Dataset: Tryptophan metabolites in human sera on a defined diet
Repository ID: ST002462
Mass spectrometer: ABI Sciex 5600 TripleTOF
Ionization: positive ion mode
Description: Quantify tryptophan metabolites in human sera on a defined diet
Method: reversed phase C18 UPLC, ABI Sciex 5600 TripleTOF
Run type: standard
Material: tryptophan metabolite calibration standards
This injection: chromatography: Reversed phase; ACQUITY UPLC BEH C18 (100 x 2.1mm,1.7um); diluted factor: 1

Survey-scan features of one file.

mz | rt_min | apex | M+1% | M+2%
84.003 | 18.82 | 2.2e2 | - | -
373.322 | 18.82 | 1.6e2 | - | -
301.112 | 18.82 | 1.5e2 | - | -
271.148 | 18.82 | 1.4e2 | - | -
269.170 | 18.82 | 1.4e2 | - | -
237.137 | 18.82 | 1.4e2 | - | -
70.996 | 18.82 | 1.3e2 | - | -
123.064 | 18.82 | 1.3e2 | - | -
128.971 | 18.82 | 1.2e2 | - | -
473.408 | 18.82 | 1.2e2 | - | -
241.136 | 18.82 | 1.2e2 | - | -
329.198 | 18.82 | 1.0e2 | - | -
178.142 | 18.82 | 1.0e2 | - | -
90.984 | 18.82 | 9.7e1 | - | -
74.065 | 18.82 | 8.5e1 | - | -
171.164 | 18.82 | 8.5e1 | - | -
337.205 | 18.82 | 8.3e1 | - | -
81.058 | 18.82 | 8.1e1 | - | -
309.208 | 18.82 | 8.1e1 | - | -
111.090 | 18.82 | 8.0e1 | - | -
129.081 | 18.82 | 7.8e1 | - | -
191.127 | 18.82 | 7.7e1 | - | -
125.976 | 18.82 | 7.7e1 | - | -
214.113 | 18.82 | 7.6e1 | - | -
297.167 | 18.82 | 7.1e1 | - | -
56.015 | 18.82 | 7.0e1 | - | -
57.938 | 18.82 | 6.6e1 | - | -
59.053 | 18.82 | 5.5e1 | - | -
167.053 | 18.86 | 2.2e2 | - | -
140.002 | 18.86 | 2.2e2 | - | -
111.055 | 18.86 | 2.1e2 | - | -
427.301 | 18.86 | 2.1e2 | - | -
185.006 | 18.86 | 2.0e2 | - | -
103.964 | 18.86 | 1.9e2 | - | -
211.117 | 18.86 | 1.9e2 | - | -
95.093 | 18.86 | 1.7e2 | - | -
130.172 | 18.86 | 1.6e2 | - | -
351.294 | 18.86 | 1.6e2 | - | -
139.089 | 18.86 | 1.5e2 | - | -
109.075 | 18.86 | 1.5e2 | - | -
102.100 | 18.86 | 1.5e2 | - | -
94.073 | 18.86 | 1.4e2 | - | -
91.512 | 18.86 | 1.4e2 | - | -
235.157 | 18.86 | 1.3e2 | - | -
117.946 | 18.86 | 1.3e2 | - | -
209.139 | 18.86 | 1.2e2 | - | -
193.180 | 18.86 | 1.2e2 | - | -
170.113 | 18.86 | 1.1e2 | - | -
93.078 | 18.86 | 1.1e2 | - | -
341.196 | 18.86 | 1.1e2 | - | -
133.943 | 18.86 | 1.0e2 | - | -
123.129 | 18.86 | 9.6e1 | - | -
135.130 | 18.86 | 6.7e1 | - | -
367.344 | 18.90 | 1.8e2 | - | -
171.118 | 18.90 | 1.7e2 | - | -
115.104 | 18.90 | 1.7e2 | - | -
84.050 | 18.90 | 1.3e2 | - | -
88.119 | 18.90 | 1.2e2 | - | -
51.013 | 18.90 | 1.1e2 | - | -
97.073 | 18.90 | 9.6e1 | - | -
85.001 | 18.90 | 9.0e1 | - | -
207.126 | 18.90 | 8.5e1 | - | -
125.119 | 18.90 | 8.3e1 | - | -
105.964 | 18.90 | 8.0e1 | - | -
413.235 | 18.90 | 8.0e1 | - | -
281.282 | 18.90 | 7.9e1 | - | -
280.132 | 18.90 | 7.8e1 | - | -
52.009 | 18.90 | 7.7e1 | - | -
113.047 | 18.90 | 7.3e1 | - | -
266.204 | 18.90 | 6.9e1 | - | -
165.106 | 18.90 | 6.8e1 | - | -
135.093 | 18.90 | 6.5e1 | - | -
79.005 | 18.90 | 5.6e1 | - | -
211.131 | 18.94 | 2.2e2 | - | -
91.061 | 18.94 | 2.2e2 | - | -
91.019 | 18.94 | 2.2e2 | - | -
455.330 | 18.94 | 2.2e2 | - | -
96.969 | 18.94 | 2.0e2 | - | -
367.218 | 18.94 | 1.9e2 | - | -
194.140 | 18.94 | 1.9e2 | - | -
158.170 | 18.94 | 1.9e2 | - | -
223.195 | 18.94 | 1.9e2 | - | -
100.084 | 18.94 | 1.8e2 | - | -
111.127 | 18.94 | 1.7e2 | - | -
251.156 | 18.94 | 1.6e2 | - | -
439.292 | 18.94 | 1.6e2 | - | -
139.125 | 18.94 | 1.6e2 | - | -
143.122 | 18.94 | 1.5e2 | - | -
288.958 | 18.94 | 1.5e2 | - | -
84.953 | 18.94 | 1.4e2 | - | -
197.102 | 18.94 | 1.2e2 | - | -
240.223 | 18.94 | 1.2e2 | - | -
133.041 | 18.94 | 1.2e2 | - | -
131.131 | 18.94 | 1.2e2 | - | -
102.964 | 18.94 | 1.2e2 | - | -
223.157 | 18.94 | 1.1e2 | - | -
107.095 | 18.94 | 1.1e2 | - | -
99.053 | 18.94 | 1.0e2 | - | -
269.281 | 18.94 | 8.3e1 | - | -
394.345 | 18.98 | 6.0e1 | - | -
54.036 | 19.05 | 1.1e2 | - | -
295.152 | 19.09 | 5.0e1 | - | -
80.946 | 19.13 | 5.6e1 | - | -
205.109 | 19.17 | 2.4e2 | - | -
228.222 | 19.17 | 2.0e2 | - | -
140.083 | 19.17 | 1.9e2 | - | -
371.359 | 19.17 | 1.9e2 | - | -
156.906 | 19.17 | 1.9e2 | - | -
393.347 | 19.17 | 1.7e2 | - | -
311.186 | 19.17 | 1.6e2 | - | -
171.118 | 19.17 | 1.6e2 | - | -
97.999 | 19.17 | 1.5e2 | - | -
232.918 | 19.17 | 1.2e2 | - | -
220.959 | 19.17 | 1.1e2 | - | -
165.109 | 19.17 | 1.1e2 | - | -
371.149 | 19.17 | 1.1e2 | - | -
128.031 | 19.17 | 9.4e1 | - | -
269.169 | 19.17 | 9.1e1 | - | -
257.168 | 19.17 | 9.1e1 | - | -
121.978 | 19.17 | 8.7e1 | - | -
241.134 | 19.17 | 8.6e1 | - | -
113.142 | 19.17 | 7.5e1 | - | -
152.084 | 19.17 | 6.8e1 | - | -
110.985 | 19.17 | 6.8e1 | - | -
168.093 | 19.17 | 6.1e1 | - | -
223.087 | 19.17 | 5.1e1 | - | -
249.215 | 19.17 | 4.7e1 | - | -
341.137 | 19.21 | 1.8e2 | - | -
184.906 | 19.21 | 1.6e2 | - | -
81.527 | 19.21 | 1.3e2 | - | -
91.021 | 19.21 | 1.1e2 | - | -
282.942 | 19.21 | 1.0e2 | - | -
245.112 | 19.21 | 1.0e2 | - | -
163.092 | 19.21 | 8.8e1 | - | -
191.042 | 19.21 | 8.3e1 | - | -
101.957 | 19.21 | 8.2e1 | - | -
87.943 | 19.21 | 7.4e1 | - | -
74.938 | 19.21 | 7.2e1 | - | -
102.965 | 19.21 | 6.6e1 | - | -
65.969 | 19.21 | 6.2e1 | - | -
265.056 | 19.21 | 6.0e1 | - | -
111.090 | 19.21 | 5.5e1 | - | -
111.127 | 19.21 | 5.0e1 | - | -
225.937 | 19.24 | 1.3e2 | - | -
265.137 | 19.24 | 1.3e2 | - | -
268.136 | 19.24 | 1.1e2 | - | -
88.959 | 19.24 | 5.7e1 | - | -
149.075 | 19.24 | 5.1e1 | - | -
151.091 | 19.28 | 5.2e1 | - | -
178.142 | 19.32 | 1.2e2 | - | -
151.128 | 19.32 | 1.1e2 | - | -
134.965 | 19.32 | 1.1e2 | - | -
140.976 | 19.32 | 1.0e2 | - | -
233.126 | 19.32 | 1.0e2 | - | -
155.123 | 19.32 | 8.7e1 | - | -
351.143 | 19.32 | 8.7e1 | - | -
111.021 | 19.32 | 7.8e1 | - | -
142.101 | 19.40 | 7.4e1 | - | -
137.978 | 19.44 | 1.8e2 | - | -
200.096 | 19.44 | 9.7e1 | - | -
241.281 | 19.51 | 2.0e2 | - | -
395.382 | 19.51 | 9.0e1 | - | -
85.001 | 19.51 | 8.5e1 | - | -
83.003 | 19.51 | 8.3e1 | - | -
193.107 | 19.51 | 8.1e1 | - | -
67.939 | 19.51 | 5.3e1 | - | -
98.069 | 19.51 | 4.8e1 | - | -
197.938 | 19.55 | 2.3e2 | - | -
103.965 | 19.55 | 2.0e2 | - | -
268.134 | 19.55 | 1.9e2 | - | -
132.977 | 19.55 | 1.8e2 | - | -
145.049 | 19.55 | 1.8e2 | - | -
229.242 | 19.55 | 1.7e2 | - | -
104.967 | 19.55 | 1.5e2 | - | -
144.117 | 19.55 | 1.4e2 | - | -
95.961 | 19.55 | 1.3e2 | - | -
131.963 | 19.55 | 1.2e2 | - | -
144.081 | 19.55 | 9.3e1 | - | -
260.916 | 19.55 | 8.8e1 | - | -
90.911 | 19.55 | 7.8e1 | - | -
133.042 | 19.55 | 6.8e1 | - | -
133.113 | 19.55 | 6.3e1 | - | -
81.944 | 19.59 | 2.2e2 | - | -
84.003 | 19.59 | 2.2e2 | - | -
85.948 | 19.59 | 1.5e2 | - | -
70.996 | 19.59 | 1.5e2 | - | -
109.972 | 19.59 | 1.3e2 | - | -
129.065 | 19.59 | 1.1e2 | - | -
139.052 | 19.59 | 8.1e1 | - | -
158.135 | 19.59 | 7.7e1 | - | -
162.068 | 19.59 | 7.1e1 | - | -
131.131 | 19.59 | 7.0e1 | - | -
62.986 | 19.59 | 5.3e1 | - | -
135.130 | 19.59 | 5.2e1 | - | -
113.952 | 19.59 | 5.0e1 | - | -
52.009 | 19.59 | 4.8e1 | - | -
212.905 | 19.63 | 2.1e2 | - | -
295.887 | 19.63 | 1.9e2 | - | -
178.942 | 19.63 | 1.6e2 | - | -
83.946 | 19.63 | 1.4e2 | - | -
154.983 | 19.63 | 1.4e2 | - | -
99.958 | 19.63 | 1.2e2 | - | -
143.051 | 19.63 | 1.1e2 | - | -
193.937 | 19.63 | 1.1e2 | - | -
223.194 | 19.63 | 1.0e2 | - | -
141.997 | 19.63 | 5.9e1 | - | -
80.999 | 19.63 | 4.9e1 | - | -
195.141 | 19.67 | 1.1e2 | - | -
175.129 | 19.67 | 6.8e1 | - | -
188.959 | 19.70 | 1.3e2 | - | -
102.963 | 19.70 | 1.2e2 | - | -
185.911 | 19.70 | 6.4e1 | - | -
138.978 | 19.74 | 1.3e2 | - | -
174.896 | 19.74 | 9.2e1 | - | -
251.944 | 19.74 | 8.2e1 | - | -
122.031 | 19.74 | 6.7e1 | - | -
279.944 | 19.74 | 4.3e1 | - | -
371.367 | 19.78 | 1.8e2 | - | -
127.470 | 19.78 | 1.8e2 | - | -
166.917 | 19.78 | 1.8e2 | - | -
169.117 | 19.78 | 1.5e2 | - | -
273.199 | 19.78 | 1.3e2 | - | -
197.141 | 19.78 | 9.5e1 | - | -
167.098 | 19.82 | 5.7e1 | - | -
196.935 | 19.86 | 1.5e2 | - | -
351.348 | 19.86 | 1.3e2 | - | -
283.863 | 19.86 | 1.0e2 | - | -
197.982 | 19.86 | 1.0e2 | - | -
116.082 | 19.86 | 5.4e1 | - | -
